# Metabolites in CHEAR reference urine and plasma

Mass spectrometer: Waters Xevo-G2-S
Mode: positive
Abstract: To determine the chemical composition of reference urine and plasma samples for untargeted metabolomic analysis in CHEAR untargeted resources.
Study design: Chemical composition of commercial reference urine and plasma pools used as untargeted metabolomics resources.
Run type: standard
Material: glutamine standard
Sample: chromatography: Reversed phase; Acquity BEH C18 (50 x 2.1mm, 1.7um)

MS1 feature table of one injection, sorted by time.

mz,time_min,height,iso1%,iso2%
118.066,3.84,1.9e2,-,-
238.049,3.85,9.1e2,-,-
1113.518,3.85,7.4e2,-,-
184.983,3.85,6.9e2,-,-
171.150,3.85,5.8e2,-,-
525.121,3.85,4.7e2,-,-
297.615,3.85,4.1e2,-,-
274.013,3.85,3.6e2,-,-
251.978,3.85,2.7e2,-,-
176.931,3.85,2.5e2,-,-
111.538,3.85,2.4e2,-,-
157.087,3.87,1.3e3,-,-
186.537,3.87,8.4e2,-,-
159.971,3.87,7.2e2,-,-
569.076,3.87,6.0e2,-,-
251.071,3.87,5.6e2,-,-
278.526,3.87,5.2e2,-,-
1134.545,3.87,4.3e2,-,-
184.021,3.87,3.6e2,-,-
556.035,3.87,3.6e2,-,-
1135.528,3.87,3.2e2,-,-
186.982,3.87,2.9e2,-,-
372.041,3.87,2.5e2,-,-
130.963,3.89,6.8e2,-,-
397.185,3.89,4.8e2,-,-
556.120,3.89,2.6e2,-,-
556.189,3.91,1.3e3,-,-
118.090,3.91,1.2e3,-,-
273.165,3.91,6.4e2,-,-
556.154,3.91,5.0e2,-,-
144.980,3.91,3.3e2,-,-
273.178,3.91,3.1e2,-,-
298.030,3.91,2.5e2,-,-
776.176,3.91,2.0e2,-,-
372.065,3.92,1.3e3,-,-
273.038,3.92,1.2e3,-,-
1112.598,3.92,1.2e3,-,-
111.016,3.92,8.7e2,-,-
172.956,3.92,8.0e2,-,-
178.126,3.92,7.4e2,-,-
547.096,3.92,5.4e2,-,-
297.032,3.92,4.4e2,-,-
186.020,3.92,4.2e2,-,-
1133.485,3.92,3.9e2,95,-
177.972,3.92,3.8e2,-,-
399.029,3.92,3.7e2,-,-
195.544,3.92,3.4e2,-,-
259.025,3.94,8.4e2,-,-
557.183,3.94,5.2e2,-,-
276.049,3.94,4.8e2,-,-
388.036,3.94,4.1e2,-,-
257.007,3.94,3.7e2,-,-
600.241,3.94,3.7e2,-,-
194.104,3.94,3.6e2,-,-
184.539,3.94,3.3e2,-,-
559.277,3.94,3.1e2,-,-
172.080,3.94,2.2e2,-,-
269.998,3.96,6.2e2,-,-
194.017,3.96,4.4e2,-,-
288.915,3.96,2.7e2,-,-
275.051,3.98,8.1e2,-,-
188.110,3.98,3.4e2,-,-
148.982,3.98,3.0e2,-,-
332.017,3.98,2.8e2,-,-
99.512,3.98,2.2e2,-,-
301.074,3.98,2.1e2,-,-
558.273,3.99,1.5e3,-,-
170.096,3.99,1.2e3,-,-
168.085,3.99,9.6e2,-,-
168.078,3.99,9.2e2,-,-
171.107,3.99,8.9e2,-,-
155.068,3.99,7.8e2,-,-
184.992,3.99,5.0e2,-,-
176.953,3.99,4.3e2,-,-
271.020,3.99,4.1e2,-,-
341.968,3.99,3.6e2,-,-
239.042,4.01,6.9e2,-,-
558.246,4.01,5.7e2,-,-
547.087,4.01,3.5e2,-,-
146.059,4.01,3.2e2,-,-
503.132,4.01,3.1e2,-,-
184.954,4.01,2.4e2,-,-
556.211,4.03,1.3e3,-,-
1111.593,4.03,1.1e3,-,-
272.046,4.03,8.6e2,-,-
157.094,4.03,7.0e2,-,-
501.139,4.03,5.6e2,-,-
196.510,4.03,4.5e2,-,-
97.991,4.03,3.7e2,-,-
194.020,4.03,3.6e2,-,-
579.253,4.05,1.2e3,-,-
340.957,4.05,6.4e2,-,-
81.522,4.05,3.1e2,-,-
1114.550,4.05,2.5e2,-,-
312.009,4.06,7.2e2,-,-
1133.469,4.06,2.7e2,-,-
171.089,4.08,1.4e3,-,-
130.067,4.08,9.2e2,-,-
144.083,4.08,5.7e2,-,-
1111.474,4.08,5.7e2,99,-
144.983,4.08,4.8e2,-,-
138.986,4.08,4.0e2,-,-
172.077,4.08,3.6e2,-,-
135.993,4.08,3.6e2,-,-
158.940,4.08,2.5e2,-,-
350.996,4.10,1.2e3,-,-
115.055,4.10,1.1e3,-,-
128.064,4.10,7.3e2,-,-
194.125,4.10,7.0e2,-,-
273.055,4.10,5.4e2,-,-
138.994,4.10,3.7e2,-,-
90.525,4.12,7.6e2,-,-
237.078,4.12,6.0e2,-,-
525.105,4.12,4.9e2,-,-
327.985,4.12,3.5e2,-,-
604.080,4.12,2.6e2,-,-
172.960,4.13,8.9e2,-,-
255.014,4.13,6.8e2,-,-
582.101,4.13,6.1e2,-,-
297.034,4.13,6.1e2,-,-
196.519,4.13,5.4e2,-,-
391.069,4.13,5.2e2,-,-
176.967,4.13,4.8e2,-,-
184.994,4.13,4.0e2,-,-
1113.507,4.13,4.0e2,-,-
598.069,4.13,3.3e2,-,-
279.025,4.13,3.0e2,-,-
271.995,4.13,2.5e2,-,-
569.045,4.13,1.9e2,-,-
272.017,4.15,1.3e3,-,-
273.040,4.15,1.2e3,-,-
111.019,4.15,9.6e2,-,-
144.002,4.15,7.8e2,-,-
390.039,4.15,7.0e2,-,-
399.029,4.15,3.3e2,-,-
585.055,4.15,3.3e2,-,-
183.989,4.15,2.8e2,-,-
183.015,4.17,5.9e2,-,-
186.017,4.17,5.1e2,-,-
303.884,4.17,4.9e2,-,-
255.006,4.17,4.3e2,-,-
274.015,4.17,4.0e2,-,-
267.941,4.17,2.1e2,-,-
496.915,4.17,2.1e2,-,-
157.084,4.19,1.3e3,-,-
279.106,4.19,1.1e3,-,-
372.057,4.19,7.0e2,-,-
413.090,4.19,4.7e2,-,-
122.548,4.19,4.6e2,-,-
275.043,4.19,4.3e2,-,-
172.945,4.19,3.6e2,-,-
217.108,4.19,3.6e2,-,-
184.987,4.20,7.9e2,-,-
556.174,4.20,7.6e2,-,-
502.122,4.20,5.9e2,-,-
351.987,4.20,5.3e2,-,-
195.541,4.20,4.5e2,-,-
186.979,4.20,4.2e2,-,-
286.884,4.20,3.3e2,-,-
582.129,4.20,2.3e2,-,-
390.073,4.22,5.8e2,-,-
144.993,4.22,5.7e2,-,-
252.000,4.22,5.7e2,-,-
194.023,4.22,5.0e2,-,-
266.934,4.22,3.4e2,-,-
373.066,4.22,2.9e2,-,-
372.069,4.24,1.2e3,-,-
175.033,4.24,7.4e2,-,-
351.007,4.24,4.9e2,-,-
125.970,4.24,4.0e2,-,-
336.017,4.24,3.7e2,-,-
386.963,4.24,2.8e2,-,-
376.933,4.24,2.8e2,-,-
372.040,4.24,2.1e2,-,-
194.117,4.26,1.4e3,-,-
340.951,4.26,7.3e2,-,-
259.034,4.26,6.7e2,-,-
255.003,4.26,5.7e2,-,-
175.038,4.26,3.4e2,-,-
578.274,4.27,1.2e3,-,-
236.942,4.27,9.8e2,-,-
252.023,4.27,8.9e2,-,-
141.953,4.27,6.5e2,-,-
391.074,4.27,6.4e2,-,-
239.042,4.27,3.6e2,-,-
138.983,4.27,2.4e2,-,-
556.183,4.29,1.4e3,21,-
1113.577,4.29,8.9e2,-,-
578.220,4.29,8.2e2,44,-
238.054,4.29,6.3e2,-,-
293.849,4.29,5.1e2,-,-
156.968,4.29,4.3e2,-,-
195.119,4.29,3.7e2,-,-
353.994,4.29,3.0e2,-,-
327.975,4.29,2.8e2,-,-
1133.464,4.29,2.3e2,-,-
157.089,4.31,1.2e3,-,-
252.010,4.31,7.9e2,-,-
159.965,4.31,7.4e2,-,-
280.098,4.31,5.8e2,-,-
258.884,4.31,4.3e2,-,-
582.117,4.31,4.0e2,-,-
195.029,4.31,2.9e2,-,-
156.959,4.31,2.6e2,-,-
569.100,4.31,2.2e2,-,-
172.075,4.31,2.0e2,-,-
130.964,4.33,9.0e2,-,-
1113.521,4.33,7.6e2,-,-
195.525,4.33,7.1e2,-,-
141.964,4.33,6.3e2,-,-
556.346,4.33,4.4e2,-,-
569.065,4.33,4.4e2,-,-
594.228,4.33,4.4e2,-,-
559.280,4.33,4.3e2,-,-
158.004,4.33,4.3e2,-,-
288.916,4.33,4.1e2,-,-
578.201,4.33,3.9e2,-,-
137.961,4.33,3.5e2,-,-
187.955,4.33,3.4e2,-,-
97.994,4.33,3.3e2,-,-
556.111,4.33,3.3e2,-,-
558.214,4.33,3.1e2,-,-
523.100,4.33,2.8e2,-,-
148.933,4.33,2.1e2,-,-
182.977,4.34,9.3e2,-,-
174.953,4.34,8.3e2,-,-
273.050,4.34,7.5e2,-,-
184.036,4.34,6.8e2,-,-
579.249,4.34,6.6e2,-,-
176.955,4.34,6.2e2,-,-
159.955,4.34,5.9e2,-,-
171.149,4.34,5.8e2,-,-
525.129,4.34,5.1e2,-,-
194.019,4.34,4.7e2,-,-
391.053,4.34,2.4e2,-,-
341.957,4.34,2.3e2,-,-
297.618,4.36,8.3e2,-,-
186.982,4.36,4.3e2,-,-
286.875,4.36,3.9e2,-,-
293.861,4.36,3.7e2,-,-
279.125,4.36,3.0e2,-,-
196.034,4.36,2.8e2,-,-
173.083,4.36,2.5e2,-,-
236.041,4.36,2.5e2,-,-
122.550,4.38,9.3e2,-,-
110.020,4.38,4.9e2,-,-
176.976,4.38,4.8e2,-,-
276.046,4.38,3.4e2,-,-
1113.602,4.38,2.6e2,-,-
195.534,4.40,4.7e2,-,-
255.069,4.40,4.3e2,-,-
274.004,4.40,4.3e2,-,-
182.961,4.40,3.4e2,-,-
205.959,4.40,3.1e2,-,-
185.114,4.40,2.7e2,-,-
125.967,4.40,2.7e2,-,-
296.866,4.40,2.6e2,-,-
275.038,4.40,2.6e2,-,-
525.093,4.40,2.4e2,-,-
585.024,4.40,2.2e2,-,-
574.046,4.41,6.0e2,-,-
112.018,4.41,4.7e2,-,-
413.096,4.41,3.5e2,-,-
138.998,4.41,3.5e2,-,-
154.066,4.43,1.4e3,-,-
184.040,4.43,7.8e2,-,-
175.031,4.43,6.0e2,-,-
350.964,4.43,5.6e2,-,-
569.084,4.43,5.3e2,-,-
135.994,4.43,4.4e2,-,-
574.063,4.43,3.8e2,-,-
273.016,4.43,3.8e2,-,-
390.030,4.43,3.7e2,-,-
301.525,4.43,3.1e2,-,-
376.926,4.43,3.0e2,-,-
236.056,4.43,2.7e2,-,-
141.947,4.43,2.2e2,-,-
154.072,4.45,8.5e2,-,-
390.052,4.45,5.6e2,-,-
173.119,4.45,3.8e2,-,-
128.066,4.45,3.7e2,-,-
196.525,4.45,2.4e2,-,-
159.971,4.47,8.9e2,-,-
390.089,4.47,5.8e2,-,-
171.153,4.47,4.8e2,-,-
585.045,4.47,3.2e2,-,-
238.055,4.48,7.7e2,-,-
176.972,4.48,6.6e2,-,-
351.992,4.48,5.7e2,-,-
131.534,4.48,3.3e2,-,-
275.054,4.50,7.6e2,-,-
238.043,4.50,6.7e2,-,-
186.533,4.50,6.2e2,-,-
274.016,4.50,4.8e2,-,-
114.977,4.50,4.7e2,-,-
502.130,4.50,3.8e2,-,-
276.055,4.50,3.0e2,-,-
157.077,4.50,2.7e2,-,-
255.010,4.52,9.8e2,-,-
259.021,4.52,6.9e2,-,-
501.081,4.52,5.6e2,-,-
293.862,4.52,4.7e2,-,-
569.059,4.52,3.7e2,-,-
301.081,4.52,3.1e2,-,-
175.019,4.52,2.9e2,-,-
254.075,4.54,1.4e3,-,-
178.124,4.54,1.3e3,-,-
312.005,4.54,8.5e2,-,-
138.991,4.54,7.8e2,-,-
558.245,4.54,5.2e2,-,-
1111.410,4.54,4.9e2,-,-
137.969,4.54,4.6e2,-,-
413.089,4.54,3.7e2,-,-
340.968,4.54,3.6e2,-,-
254.980,4.54,3.2e2,-,-
104.107,4.55,4.2e2,-,-
182.514,4.55,4.2e2,-,-
173.111,4.55,3.4e2,-,-
556.028,4.55,3.0e2,-,-
558.220,4.55,3.0e2,-,-
1114.530,4.55,2.7e2,-,-
381.986,4.55,2.5e2,-,-
252.107,4.55,2.5e2,-,-
558.303,4.57,1.3e3,-,-
501.099,4.57,9.2e2,-,-
278.890,4.57,6.2e2,-,-
1133.556,4.57,5.9e2,57,-
559.286,4.57,5.1e2,-,-
557.192,4.57,5.0e2,-,-
372.050,4.57,4.3e2,-,-
112.022,4.57,4.1e2,-,-
217.107,4.57,4.1e2,-,-
187.957,4.57,3.4e2,-,-
1133.468,4.57,3.0e2,-,-
184.957,4.57,2.8e2,-,-
184.021,4.57,2.3e2,-,-
259.028,4.59,8.7e2,-,-
252.013,4.59,5.6e2,-,-
1134.512,4.59,4.4e2,-,-
195.544,4.59,3.9e2,-,-
312.018,4.59,3.8e2,-,-
143.980,4.59,3.6e2,-,-
112.012,4.59,3.5e2,-,-
146.064,4.59,3.3e2,-,-
176.944,4.59,3.0e2,-,-
557.155,4.59,2.9e2,-,-
264.929,4.59,2.7e2,-,-
102.029,4.61,1.1e3,-,-
1111.605,4.61,9.3e2,65,-
372.070,4.61,8.4e2,-,-
159.968,4.61,7.5e2,-,-
390.076,4.61,6.2e2,-,-
280.104,4.61,5.1e2,-,-
556.146,4.61,4.4e2,-,-
140.998,4.61,3.9e2,-,-
503.128,4.61,3.5e2,-,-
102.534,4.61,3.2e2,-,-
139.017,4.61,2.2e2,-,-
254.060,4.62,1.2e3,-,-
148.979,4.62,7.8e2,-,-
175.028,4.62,5.3e2,-,-
156.965,4.62,4.7e2,-,-
559.277,4.62,4.7e2,-,-
502.114,4.62,4.4e2,-,-
172.949,4.62,4.4e2,-,-
269.988,4.62,3.5e2,-,-
194.024,4.62,3.5e2,-,-
157.088,4.64,1.3e3,-,-
558.257,4.64,1.3e3,-,-
186.539,4.64,5.9e2,-,-
90.530,4.64,5.2e2,-,-
171.099,4.64,5.1e2,-,-
143.985,4.64,3.9e2,-,-
96.962,4.64,3.8e2,-,-
128.065,4.64,3.4e2,-,-
157.998,4.64,2.9e2,-,-
220.932,4.64,2.8e2,-,-
1112.438,4.64,2.3e2,-,-
253.060,4.66,1.5e3,-,-
279.050,4.66,5.2e2,-,-
255.020,4.66,4.8e2,-,-
84.962,4.66,2.7e2,-,-
556.044,4.66,2.0e2,-,-
253.908,4.66,1.9e2,-,-
178.128,4.68,9.7e2,-,-
112.019,4.68,5.8e2,-,-
194.128,4.68,5.0e2,-,-
135.998,4.68,3.9e2,-,-
110.016,4.68,3.8e2,-,-
140.990,4.68,3.7e2,-,-
158.094,4.68,3.6e2,-,-
146.059,4.68,3.4e2,-,-
188.107,4.68,3.0e2,-,-
390.096,4.68,2.8e2,-,-
125.966,4.68,2.8e2,-,-
322.894,4.68,2.3e2,-,-
271.032,4.69,1.0e3,-,-
255.015,4.69,1.0e3,-,-
178.118,4.69,9.8e2,-,-
175.032,4.69,5.3e2,-,-
